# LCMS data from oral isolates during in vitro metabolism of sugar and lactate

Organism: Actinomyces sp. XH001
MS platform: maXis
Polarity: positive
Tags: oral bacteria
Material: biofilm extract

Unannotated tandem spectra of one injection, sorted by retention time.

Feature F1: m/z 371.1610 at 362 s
Ion m/z	RA
145.098	53
155.036	53
248.917	55
256.039	62
265.951	58
270.976	57
288.928	88
296.058	70
328.997	100
329.996	65
330.825	57
339.008	58
340.000	60
346.195	68
348.006	57
349.004	59
350.001	70
350.977	65
352.291	66
353.151	53
355.117	71
361.945	57

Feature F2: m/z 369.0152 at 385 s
Ion m/z	RA
173.085	60
261.259	63
273.260	62
275.096	62
276.987	64
292.702	68
297.991	99
316.945	73
320.992	60
328.992	64
331.035	76
331.948	81
332.340	63
333.752	67
338.774	72
338.807	80
339.006	65
348.002	59
348.995	100
355.945	85
364.878	69

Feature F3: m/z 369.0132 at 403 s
Ion m/z	RA
100.967	70
158.929	57
219.944	68
226.917	58
229.949	60
233.131	60
243.071	67
253.143	63
276.978	59
285.811	88
288.979	81
290.921	60
312.003	72
314.931	81
323.231	59
328.134	70
338.993	100
339.999	86
345.866	58
348.763	69
349.002	72
360.006	100

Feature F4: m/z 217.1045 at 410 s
Ion m/z	RA
94.896	5
127.053	10
129.064	6
133.930	10
135.105	7
177.019	10
181.026	10
194.949	7
206.042	9
213.013	15
217.104	100

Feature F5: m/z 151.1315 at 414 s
Ion m/z	RA
106.068	3
111.008	3
120.083	5
121.084	3
128.988	3
134.097	26
135.014	3
135.104	100
136.109	11
151.131	27

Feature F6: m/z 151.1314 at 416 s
Ion m/z	RA
91.055	3
93.071	3
94.064	3
107.069	3
110.012	4
110.974	3
115.049	4
119.074	4
120.081	12
121.084	5
122.054	3
122.098	3
132.005	5
134.096	23
135.104	100
136.107	14
151.131	22

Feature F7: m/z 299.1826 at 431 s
Ion m/z	RA
96.929	4
157.922	7
158.930	8
164.014	5
167.138	5
171.142	4
203.905	5
209.190	5
212.067	7
213.885	9
213.967	8
214.914	6
237.939	8
239.104	7
239.233	7
240.228	7
257.244	12
275.251	6
276.084	5
277.011	3
280.950	3
299.183	100

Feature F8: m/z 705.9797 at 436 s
Ion m/z	RA
233.873	13
341.884	16
366.979	11
410.155	13
415.968	13
428.158	12
447.489	11
502.615	15
506.182	10
524.383	15
531.911	13
540.008	14
540.223	13
561.999	17
609.225	13
622.023	13
644.005	100
645.009	31
647.327	11
682.113	11
686.720	11
705.971	12

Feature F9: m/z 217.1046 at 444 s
Ion m/z	RA
103.056	24
126.968	9
128.981	13
133.930	11
135.923	9
143.091	10
147.001	10
149.008	8
168.076	11
173.014	7
186.066	11
187.126	10
192.997	7
217.105	100

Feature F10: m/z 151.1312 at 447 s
Ion m/z	RA
94.072	3
108.081	3
120.081	10
122.098	3
134.098	33
134.941	3
135.104	100
136.108	19
148.109	3
151.131	13

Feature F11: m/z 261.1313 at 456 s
Ion m/z	RA
101.951	4
131.003	11
131.082	7
185.003	7
189.995	10
197.005	8
218.950	10
219.130	6
220.024	4
220.937	9
236.113	11
238.025	9
244.171	9
259.147	8
261.130	100

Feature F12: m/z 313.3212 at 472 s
Ion m/z	RA
105.031	7
115.034	6
142.160	16
165.161	7
167.005	8
168.172	7
172.167	15
216.988	6
219.003	8
230.060	4
231.908	6
247.256	6
257.103	8
265.134	8
267.948	7
277.117	5
279.940	8
284.125	4
290.914	8
295.190	6
305.130	8
313.321	100

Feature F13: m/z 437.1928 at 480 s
Ion m/z	RA
107.966	5
128.963	6
184.070	6
229.089	4
260.861	7
274.935	4
278.042	6
303.124	5
319.041	6
339.918	5
366.149	6
372.848	4
375.007	6
390.970	3
394.070	4
399.485	6
416.305	5
420.184	5
430.849	6
432.383	3
433.945	4
437.191	100

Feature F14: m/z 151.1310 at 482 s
Ion m/z	RA
93.075	3
107.074	4
108.079	5
120.081	10
121.086	3
134.097	29
135.104	100
136.106	13
148.116	6
149.061	3
151.131	35

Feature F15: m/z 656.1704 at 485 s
Ion m/z	RA
555.172	3
557.161	30
558.162	10
559.164	7
601.149	3
614.175	17
615.179	9
616.174	100
617.178	44
618.174	11

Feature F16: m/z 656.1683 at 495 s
Ion m/z	RA
186.919	6
279.115	5
287.105	6
320.005	4
321.838	4
349.101	6
428.222	4
441.297	5
485.677	5
536.400	4
557.157	8
568.045	4
576.433	4
599.182	8
614.169	18
615.163	5
615.199	8
616.176	100
616.253	6
617.178	73
618.183	11
635.171	4

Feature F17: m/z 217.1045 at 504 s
Ion m/z	RA
105.031	22
118.915	9
128.931	8
140.009	6
151.937	11
158.933	10
159.906	10
160.120	10
160.994	13
162.925	10
167.087	9
174.991	7
177.112	14
180.005	18
182.992	9
184.095	11
195.015	7
196.003	5
197.011	10
217.104	100

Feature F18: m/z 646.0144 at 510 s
Ion m/z	RA
190.962	4
282.132	4
332.899	4
345.008	4
355.981	4
435.222	4
445.143	4
466.334	3
482.056	4
483.757	3
492.185	4
493.860	4
507.890	5
526.769	4
540.895	4
589.088	5
590.649	5
639.901	3
643.329	4
644.010	100
644.217	4
646.018	8

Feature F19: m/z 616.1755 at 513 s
Ion m/z	RA
205.905	4
322.277	4
324.944	4
351.888	4
352.942	4
373.121	4
382.933	4
415.441	4
475.982	4
498.143	8
499.152	6
511.129	4
543.153	4
544.762	4
547.031	5
557.162	77
558.163	40
588.991	4
601.155	4
614.183	6
614.365	4
616.174	100

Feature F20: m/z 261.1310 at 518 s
Ion m/z	RA
97.994	10
134.948	11
136.074	11
147.117	12
170.955	10
200.199	12
201.084	10
206.940	11
214.028	13
218.953	8
221.165	14
222.181	9
227.031	11
235.963	16
238.031	6
238.947	7
244.968	14
248.133	10
259.112	8
261.130	100

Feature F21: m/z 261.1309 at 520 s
Ion m/z	RA
101.951	10
120.083	9
157.904	5
164.109	6
179.003	7
179.966	10
180.043	4
189.869	7
200.196	7
203.135	7
204.050	8
219.113	7
222.182	7
222.992	6
240.194	7
256.963	8
261.131	100

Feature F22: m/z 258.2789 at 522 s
Ion m/z	RA
129.053	31
143.006	25
149.134	28
157.909	23
160.925	27
184.946	21
185.990	23
201.935	15
205.177	19
210.918	14
212.865	25
217.154	37
221.005	16
221.032	20
222.030	20
229.089	13
256.026	20
256.262	21
256.303	17
258.279	100

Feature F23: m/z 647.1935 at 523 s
Ion m/z	RA
111.010	7
220.931	6
224.990	6
339.218	7
357.097	6
374.930	7
396.895	8
427.925	7
453.848	6
532.145	6
549.981	7
555.161	9
562.962	6
571.251	8
582.061	5
587.037	7
589.137	6
612.891	6
640.717	6
644.011	100
644.089	7
645.015	39

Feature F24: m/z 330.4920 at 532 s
Ion m/z	RA
120.083	13
151.114	10
152.987	14
178.909	10
199.114	10
208.055	9
212.125	14
222.953	12
233.092	10
248.902	5
265.127	11
289.074	17
289.150	100
290.154	13
291.165	26
307.165	22

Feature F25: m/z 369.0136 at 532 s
Ion m/z	RA
150.128	65
161.132	63
166.979	100
202.869	73
228.909	83
235.077	70
255.991	71
257.966	73
288.252	73
301.201	69
321.242	69
329.058	79
329.957	63
330.221	80
331.958	68
337.081	85
339.002	64
339.853	63
348.005	64
349.008	94
358.020	86
367.239	69

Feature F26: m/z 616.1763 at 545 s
Ion m/z	RA
236.967	17
277.107	17
349.972	14
371.331	13
372.855	11
393.122	16
450.927	15
474.947	15
478.958	12
488.672	17
528.163	16
534.793	11
539.992	11
550.863	11
555.816	11
557.161	86
558.159	20
559.159	22
572.117	11
596.404	12
614.185	11
616.174	100

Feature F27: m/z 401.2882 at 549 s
Ion m/z	RA
115.962	11
150.948	14
190.960	18
200.940	13
226.968	14
242.975	12
280.057	12
297.904	17
323.275	13
329.014	16
329.957	11
337.216	12
340.998	15
343.981	12
346.992	11
354.934	13
357.983	16
371.258	13
376.990	12
377.995	14
399.213	15
401.287	100

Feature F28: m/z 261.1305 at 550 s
Ion m/z	RA
137.970	7
160.993	5
162.936	9
169.960	10
174.991	7
190.034	10
197.975	5
204.056	5
204.144	7
220.940	5
222.071	9
227.022	8
233.162	6
234.016	10
240.046	6
248.130	6
255.934	6
259.076	6
259.272	9
261.130	100

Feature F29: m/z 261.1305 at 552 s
Ion m/z	RA
120.077	5
136.934	8
143.051	10
150.897	10
180.989	9
205.166	7
210.910	7
210.939	9
214.926	7
220.039	7
220.940	5
236.887	6
237.948	9
240.972	7
259.169	8
259.276	10
261.132	100

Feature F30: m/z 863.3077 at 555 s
Ion m/z	RA
242.281	50
333.204	11
490.909	9
513.867	11
519.096	10
520.820	9
548.414	9
558.184	10
559.007	9
580.847	9
611.767	12
622.024	100
623.040	22
623.211	9
624.011	11
624.747	9
638.823	9
719.073	13
779.975	11
790.107	10
821.049	10
826.847	9

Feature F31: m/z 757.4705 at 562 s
Ion m/z	RA
229.116	14
402.917	10
411.919	9
417.162	10
422.328	11
449.968	14
476.849	10
518.888	10
553.042	13
555.929	12
620.001	15
622.029	11
667.894	10
668.110	11
687.357	14
693.827	12
704.483	10
714.002	14
726.269	13
738.949	10
749.951	11
757.467	100

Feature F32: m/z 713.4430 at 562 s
Ion m/z	RA
158.107	7
200.103	9
220.940	8
308.109	8
367.655	9
424.765	6
454.836	8
539.761	7
577.867	7
597.780	7
601.839	8
602.026	6
625.743	6
644.004	8
663.786	7
672.753	6
675.337	6
686.757	7
698.232	10
710.316	6
710.502	7
713.440	100

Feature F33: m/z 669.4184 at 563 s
Ion m/z	RA
140.164	4
156.951	4
232.096	5
246.106	4
271.028	4
274.137	3
333.284	4
347.167	5
383.167	4
391.872	3
422.815	4
434.849	4
440.211	4
471.682	3
473.868	3
502.281	4
566.817	4
571.798	4
572.177	5
599.967	5
659.772	4
669.416	100

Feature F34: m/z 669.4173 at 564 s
Ion m/z	RA
145.067	7
227.178	6
230.115	7
232.087	7
268.916	7
314.020	7
316.930	7
351.948	8
427.287	8
515.529	7
571.167	6
577.896	8
580.871	6
583.834	6
585.138	6
603.878	7
615.455	6
623.029	8
630.203	6
631.196	6
653.261	6
669.419	100

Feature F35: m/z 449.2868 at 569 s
Ion m/z	RA
124.125	12
127.033	12
135.005	9
176.020	15
216.970	15
243.941	12
301.926	9
307.125	9
320.964	7
342.234	9
359.240	10
361.144	11
379.204	8
387.128	10
406.147	8
419.193	9
419.234	12
426.320	11
426.831	16
434.986	16
447.338	8
449.290	100

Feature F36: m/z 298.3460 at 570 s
Ion m/z	RA
135.116	9
143.878	12
158.190	11
158.934	11
166.882	8
170.929	8
205.063	8
219.042	11
224.937	11
232.925	8
237.215	12
239.156	8
239.230	10
253.162	10
256.967	11
257.243	17
258.280	40
281.187	16
282.276	8
282.905	8
296.086	9
298.345	100

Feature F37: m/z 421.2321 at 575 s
Ion m/z	RA
115.967	11
135.005	10
175.115	10
184.072	14
221.058	13
246.900	16
247.066	16
252.900	11
295.186	12
308.889	11
313.206	11
322.156	11
323.225	9
327.979	13
335.173	10
341.262	12
365.136	20
367.133	11
368.690	9
376.307	13
380.224	11
421.231	100

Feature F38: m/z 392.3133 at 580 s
Ion m/z	RA
229.916	12
239.049	14
268.101	10
276.081	14
288.972	14
290.999	11
313.950	12
330.098	15
333.931	12
334.153	11
339.992	14
347.226	12
349.146	13
349.995	11
356.992	13
369.026	11
370.010	17
371.773	12
373.972	14
374.240	12
390.289	13
392.313	100

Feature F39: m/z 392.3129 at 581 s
Ion m/z	RA
136.920	10
147.946	9
164.142	9
236.832	9
236.967	10
316.891	10
328.856	9
328.906	9
329.390	8
336.884	12
339.997	8
340.752	10
341.851	9
348.999	11
349.172	9
353.282	10
355.939	10
358.030	11
360.716	9
368.988	11
380.030	9
392.310	100

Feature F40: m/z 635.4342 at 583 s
Ion m/z	RA
226.944	6
236.101	9
288.922	9
290.979	7
365.139	7
384.075	8
421.102	9
455.002	12
466.888	8
521.007	8
544.864	9
565.146	12
567.144	6
569.953	8
595.792	8
599.397	8
611.985	7
616.280	6
632.184	9
633.428	8
633.513	7
635.427	100

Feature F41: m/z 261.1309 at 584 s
Ion m/z	RA
107.052	7
153.961	6
169.986	4
184.922	6
197.013	6
197.914	8
204.927	7
219.104	5
222.971	7
225.035	9
226.893	5
229.114	5
234.955	9
239.942	6
247.980	6
259.105	5
259.280	12
261.132	100

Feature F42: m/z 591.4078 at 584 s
Ion m/z	RA
181.158	12
202.960	11
248.912	8
267.970	12
355.211	6
384.852	13
405.911	10
439.151	7
441.782	11
453.984	10
460.183	7
507.132	6
507.814	8
531.012	8
531.255	8
543.759	7
546.370	11
563.099	9
566.315	12
586.916	8
589.402	8
591.405	100

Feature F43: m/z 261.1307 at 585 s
Ion m/z	RA
150.045	5
158.987	8
177.923	7
206.108	8
214.973	7
222.175	6
225.095	6
229.014	6
241.266	6
243.174	8
258.276	7
259.279	21
261.130	100

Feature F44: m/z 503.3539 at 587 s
Ion m/z	RA
135.005	10
184.065	8
210.965	8
232.946	11
269.131	6
333.186	7
333.866	10
343.030	6
348.871	7
392.286	8
439.338	10
441.519	10
443.411	8
447.018	8
454.980	7
458.144	8
459.137	6
461.131	9
482.270	8
491.677	10
501.278	6
503.355	100

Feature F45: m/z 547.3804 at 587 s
Ion m/z	RA
164.921	13
184.071	25
314.042	10
337.092	10
343.878	12
354.825	9
360.323	8
389.088	7
392.313	8
394.121	7
414.455	12
415.915	7
428.205	9
433.820	9
447.915	10
451.371	7
464.960	13
476.836	12
486.497	15
489.918	7
502.526	9
547.382	100

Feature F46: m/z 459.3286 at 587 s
Ion m/z	RA
117.086	14
297.073	17
320.251	11
322.903	13
323.880	13
334.306	14
337.205	10
342.127	9
352.146	15
370.166	11
371.163	8
389.213	9
392.885	7
407.898	15
419.336	12
421.858	15
429.054	14
429.314	12
433.190	10
437.880	10
455.167	9
459.326	100

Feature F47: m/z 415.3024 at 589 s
Ion m/z	RA
144.902	12
178.885	9
203.164	17
217.105	10
244.906	9
257.950	6
294.995	12
327.856	12
338.943	7
347.070	9
349.183	5
349.853	9
363.018	6
371.270	11
372.179	9
413.273	7
413.303	11
415.303	100

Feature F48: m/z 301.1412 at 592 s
Ion m/z	RA
103.056	12
117.075	12
135.010	20
141.975	16
147.066	10
158.919	10
177.130	13
187.123	12
190.918	9
211.170	11
218.918	8
241.251	8
243.134	14
255.174	12
258.246	14
258.273	9
259.272	9
268.169	12
277.077	11
285.226	8
299.173	8
301.139	100

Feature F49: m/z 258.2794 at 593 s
Ion m/z	RA
97.996	14
166.992	7
188.935	12
196.949	7
199.038	11
234.870	11
248.118	10
256.265	11
256.300	15
256.759	5
258.278	100

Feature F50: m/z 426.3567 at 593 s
Ion m/z	RA
99.009	7
144.100	12
236.915	8
251.869	9
255.931	10
266.890	6
276.905	13
288.917	9
309.953	9
324.044	8
332.983	9
355.204	7
359.240	9
372.775	8
384.149	8
385.778	9
401.179	7
402.170	8
405.899	7
411.221	7
419.160	9
426.356	100

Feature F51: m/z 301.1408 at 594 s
Ion m/z	RA
146.059	8
188.996	7
195.068	5
210.075	9
218.918	9
229.108	9
230.864	8
243.137	7
245.074	10
247.241	7
252.855	12
253.260	11
258.289	7
259.246	9
259.285	13
267.300	7
272.945	10
274.935	6
279.002	8
299.256	6
299.345	9
301.141	100

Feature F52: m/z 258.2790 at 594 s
Ion m/z	RA
97.988	11
147.117	12
204.944	8
226.896	8
256.259	9
256.295	7
258.279	100

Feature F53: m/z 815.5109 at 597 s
Ion m/z	RA
135.010	7
184.074	39
184.096	9
185.078	19
271.150	8
288.922	7
428.823	8
471.782	7
489.910	9
519.119	7
558.857	7
573.041	12
595.996	8
643.995	9
712.700	7
721.263	7
761.001	7
769.766	10
770.829	7
805.222	7
813.695	22
815.514	100

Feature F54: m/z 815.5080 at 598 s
Ion m/z	RA
125.000	15
184.074	62
187.077	7
245.096	8
328.917	6
373.201	8
400.727	8
430.886	8
448.901	7
475.194	6
477.153	9
484.804	6
541.737	6
550.033	10
551.121	7
551.303	6
632.337	6
728.712	7
734.720	6
739.101	6
813.687	22
815.513	100

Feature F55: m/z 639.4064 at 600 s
Ion m/z	RA
174.944	7
199.094	9
243.120	8
268.919	7
272.196	6
287.148	8
293.128	8
297.118	8
299.972	7
339.049	8
366.885	7
435.974	7
447.228	7
498.186	8
535.327	7
537.881	9
538.777	8
552.823	7
575.211	7
593.385	7
635.814	6
639.406	100

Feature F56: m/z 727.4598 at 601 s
Ion m/z	RA
226.950	2
232.913	2
244.980	2
272.929	3
328.228	2
331.158	2
370.208	4
455.031	3
465.200	2
509.838	2
512.743	2
514.445	3
524.807	2
525.883	3
544.831	3
620.189	2
643.137	3
650.913	3
679.206	2
683.809	3
725.229	2
727.457	100

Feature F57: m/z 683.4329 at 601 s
Ion m/z	RA
213.100	4
220.931	3
251.089	4
259.112	4
260.947	4
319.945	4
337.863	4
362.268	4
392.191	4
421.797	4
465.311	3
498.359	3
516.886	4
557.302	4
575.130	4
586.747	4
599.772	4
619.406	4
632.822	4
644.004	4
645.001	5
683.428	100

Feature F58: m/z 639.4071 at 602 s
Ion m/z	RA
160.927	3
169.087	3
200.104	4
218.074	3
337.019	3
339.896	4
369.145	4
375.195	3
392.199	4
452.200	3
460.874	3
485.194	4
494.165	3
513.759	3
553.305	4
555.286	3
579.931	3
584.690	3
597.007	3
607.239	4
612.856	4
639.405	100

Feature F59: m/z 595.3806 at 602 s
Ion m/z	RA
156.077	12
170.154	11
217.073	4
232.090	5
238.944	4
243.121	5
288.168	5
315.008	5
328.235	4
339.310	5
375.199	4
384.243	4
394.093	4
443.205	5
495.400	4
509.262	9
510.260	4
512.812	5
515.231	5
548.950	7
593.322	8
595.379	100

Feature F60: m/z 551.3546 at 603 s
Ion m/z	RA
127.042	13
136.036	12
172.066	12
188.058	11
194.943	12
199.097	10
214.124	13
223.099	10
287.142	14
296.035	10
298.901	13
312.368	13
338.932	12
447.157	11
480.807	13
489.332	11
492.852	12
511.808	11
511.893	12
530.159	15
549.287	10
551.356	100

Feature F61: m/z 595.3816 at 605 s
Ion m/z	RA
135.003	3
139.075	2
156.074	4
170.161	3
171.059	4
184.108	4
242.839	2
247.203	3
287.148	2
288.949	3
338.947	2
376.199	2
469.236	3
494.851	2
509.272	3
510.270	3
523.274	4
537.309	4
552.542	2
563.468	2
564.503	3
595.379	100

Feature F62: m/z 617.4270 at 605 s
Ion m/z	RA
122.047	43
131.064	33
192.031	36
203.968	32
219.121	35
247.939	32
264.930	36
267.944	32
289.998	41
319.161	35
392.030	38
393.972	36
413.969	45
416.959	35
435.974	37
455.983	39
475.992	39
477.988	79
540.005	100
557.166	37
558.173	45
617.423	58

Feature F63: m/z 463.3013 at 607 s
Ion m/z	RA
111.040	15
187.911	13
188.067	14
212.949	13
215.084	13
294.360	12
343.273	14
359.176	14
377.191	26
394.888	13
401.341	16
401.855	13
402.925	10
405.342	10
407.207	12
420.178	14
422.463	11
429.821	12
434.264	16
440.980	13
461.396	14
463.302	100
